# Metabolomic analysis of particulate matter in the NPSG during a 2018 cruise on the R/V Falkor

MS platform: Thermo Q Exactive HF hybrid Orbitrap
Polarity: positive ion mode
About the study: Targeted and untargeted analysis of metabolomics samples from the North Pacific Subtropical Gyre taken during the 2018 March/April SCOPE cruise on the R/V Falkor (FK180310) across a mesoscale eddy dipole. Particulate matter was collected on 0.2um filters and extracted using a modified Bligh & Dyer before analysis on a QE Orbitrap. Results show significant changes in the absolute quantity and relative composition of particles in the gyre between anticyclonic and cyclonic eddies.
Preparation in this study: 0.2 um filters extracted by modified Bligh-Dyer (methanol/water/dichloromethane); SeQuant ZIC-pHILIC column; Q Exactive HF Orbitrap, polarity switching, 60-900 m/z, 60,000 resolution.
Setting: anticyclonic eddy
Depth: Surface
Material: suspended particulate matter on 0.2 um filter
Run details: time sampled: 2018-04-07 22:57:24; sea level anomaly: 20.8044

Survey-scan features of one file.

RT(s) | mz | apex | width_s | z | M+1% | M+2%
581 | 257.990 | 2.0e5 | 6 | - | - | -
581 | 185.031 | 2.0e5 | 18 | - | - | -
581 | 292.888 | 1.4e5 | 11 | 1 | 25 | -
581 | 261.984 | 6.8e4 | 8 | - | - | -
581 | 82.946 | 6.7e4 | 10 | - | - | -
581 | 234.974 | 6.4e4 | 8 | - | - | -
581 | 236.971 | 6.4e4 | 6 | - | - | -
581 | 298.879 | 4.9e4 | 10 | - | - | -
581 | 215.897 | 4.8e4 | 5 | - | - | -
581 | 161.933 | 4.7e4 | 6 | - | - | -
582 | 99.980 | 3.5e5 | 21 | - | - | -
582 | 80.948 | 1.9e5 | 11 | - | - | -
582 | 145.001 | 1.9e5 | 17 | - | - | -
582 | 117.991 | 1.8e5 | 20 | - | - | -
582 | 259.987 | 1.8e5 | 6 | - | - | -
582 | 216.963 | 1.4e5 | 7 | - | - | -
582 | 218.960 | 1.4e5 | 6 | - | - | -
582 | 144.004 | 1.3e5 | 20 | - | - | -
582 | 101.977 | 1.3e5 | 21 | - | - | -
582 | 242.987 | 1.1e5 | 8 | - | - | -
582 | 119.988 | 8.9e4 | 16 | - | - | -
582 | 202.992 | 7.8e4 | 7 | - | - | -
582 | 217.008 | 7.7e4 | 11 | - | - | -
582 | 210.076 | 7.3e4 | 12 | - | - | -
582 | 286.976 | 6.3e4 | 5 | - | - | -
582 | 256.988 | 5.6e4 | 5 | - | - | -
583 | 240.023 | 3.5e5 | 25 | 1 | 22 | 47
583 | 90.056 | 2.3e5 | 15 | - | - | -
583 | 190.107 | 2.0e5 | 18 | - | - | -
583 | 180.999 | 1.2e5 | 26 | - | - | -
583 | 214.975 | 9.3e4 | 12 | - | - | -
583 | 244.984 | 6.9e4 | 7 | - | - | -
583 | 197.096 | 5.5e4 | 5 | - | - | -
583 | 154.123 | 4.2e4 | 30 | - | - | -
584 | 139.972 | 1.8e5 | 17 | - | - | -
584 | 102.128 | 9.6e4 | 125 | - | - | -
584 | 141.970 | 7.9e4 | 19 | - | - | -
584 | 120.066 | 5.7e4 | 15 | - | - | -
585 | 206.102 | 1.9e5 | 19 | - | - | -
585 | 156.077 | 1.2e5 | 18 | - | - | -
